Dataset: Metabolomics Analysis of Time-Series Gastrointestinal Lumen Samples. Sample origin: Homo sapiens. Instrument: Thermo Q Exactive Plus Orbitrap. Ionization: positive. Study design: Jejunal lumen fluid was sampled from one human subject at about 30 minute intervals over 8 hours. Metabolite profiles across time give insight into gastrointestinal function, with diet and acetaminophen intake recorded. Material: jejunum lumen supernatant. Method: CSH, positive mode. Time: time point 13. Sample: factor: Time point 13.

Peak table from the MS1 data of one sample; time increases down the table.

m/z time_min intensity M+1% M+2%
783.5363 8.29 1.8e5 21 -
422.3282 8.29 1.4e5 - -
366.3745 8.29 1.3e5 - -
128.9540 8.29 1.2e5 - -
399.3960 8.29 1.2e5 - -
214.1503 8.30 6.0e5 - -
214.1132 8.30 1.7e5 - -
214.0633 8.30 1.5e5 - -
214.0354 8.31 6.9e5 - -
214.0714 8.32 3.1e5 - -
214.0644 8.32 1.3e5 - -
803.5471 8.37 5.1e5 54 -
302.1418 8.37 1.3e5 - -
469.3307 8.37 1.3e5 - -
692.8376 8.37 1.2e5 - -
626.3512 8.37 1.2e5 - -
650.6476 8.40 3.0e5 - -
880.7241 8.40 1.8e5 62 -
350.2555 8.40 1.7e5 - -
214.0304 8.40 5.7e5 - -
334.2366 8.40 1.5e5 - -
198.1966 8.40 1.4e5 - -
672.6296 8.41 4.4e5 52 -
214.0677 8.41 2.4e5 - -
214.1097 8.42 3.4e5 - -
196.1810 8.42 1.8e5 - -
135.1021 8.43 5.7e5 - -
214.1165 8.43 1.7e5 - -
158.1910 8.43 1.5e5 - -
196.2206 8.43 1.2e5 - -
159.0272 8.44 1.3e5 - -
158.0196 8.45 1.2e5 - -
142.0043 8.46 4.2e5 - -
524.8456 8.46 1.3e5 - -
213.2287 8.49 1.9e5 - -
832.7063 8.49 2.4e5 40 -
853.6355 8.49 1.4e5 - -
885.7178 8.49 1.3e5 - -
536.4396 8.50 1.5e5 - -
214.1478 8.52 7.4e5 12 -
214.0748 8.54 6.3e5 - -
863.6773 8.55 4.0e5 60 29
864.7290 8.55 2.3e5 57 -
818.6172 8.55 1.7e5 - -
385.3804 8.55 1.2e5 - -
534.8745 8.56 2.1e5 - -
198.1968 8.56 1.7e5 - -
817.6139 8.57 3.5e5 - -
125.9867 8.57 1.2e5 - -
214.1062 8.58 5.5e5 - -
812.6584 8.58 1.3e5 - -
980.2828 8.59 3.3e5 - -
214.1129 8.59 1.9e5 - -
214.0645 8.59 1.6e5 - -
214.0307 8.60 6.7e5 7 -
981.2841 8.60 3.7e5 74 48
398.8990 8.60 1.2e5 - -
178.1235 8.61 1.2e5 - -
159.0272 8.61 1.2e5 - -
302.1418 8.62 1.2e5 - -
674.6442 8.62 1.4e5 38 -
214.0680 8.62 1.4e5 - -
142.9967 8.63 2.8e5 - -
652.6627 8.63 1.3e5 - -
214.1208 8.63 1.2e5 - -
140.9976 8.66 1.3e5 - -
291.2330 8.68 1.3e5 - -
840.6909 8.69 5.0e5 66 16
833.5883 8.69 2.8e5 - -
158.0353 8.69 1.4e5 - -
284.9113 8.69 1.3e5 - -
214.1494 8.70 7.6e5 - -
195.1865 8.71 1.5e5 - -
896.7524 8.71 1.3e5 91 -
214.0334 8.72 7.7e5 - -
795.6314 8.72 2.4e5 65 -
882.7369 8.72 2.3e5 79 -
839.6719 8.72 1.9e5 - -
834.5915 8.72 1.9e5 - -
346.8822 8.73 1.5e5 - -
422.8836 8.74 2.0e5 - -
214.1456 8.75 6.9e5 - -
236.1685 8.75 2.1e5 - -
196.1622 8.76 1.5e5 - -
787.5817 8.76 1.2e5 44 -
771.6070 8.77 1.3e5 27 -
354.8959 8.78 1.5e5 - -
196.1808 8.79 1.7e5 - -
214.0359 8.80 5.3e5 - -
198.1775 8.80 3.0e5 - -
214.1445 8.83 4.9e5 - -
196.1599 8.83 1.7e5 - -
198.1776 8.84 2.7e5 - -
180.1027 8.84 1.4e5 - -
214.1062 8.84 4.8e5 - -
450.3595 8.84 1.9e5 - -
196.1808 8.84 1.8e5 - -
214.0328 8.85 7.2e5 - -
789.5979 8.85 5.8e5 - -
258.1507 8.85 2.1e5 - -
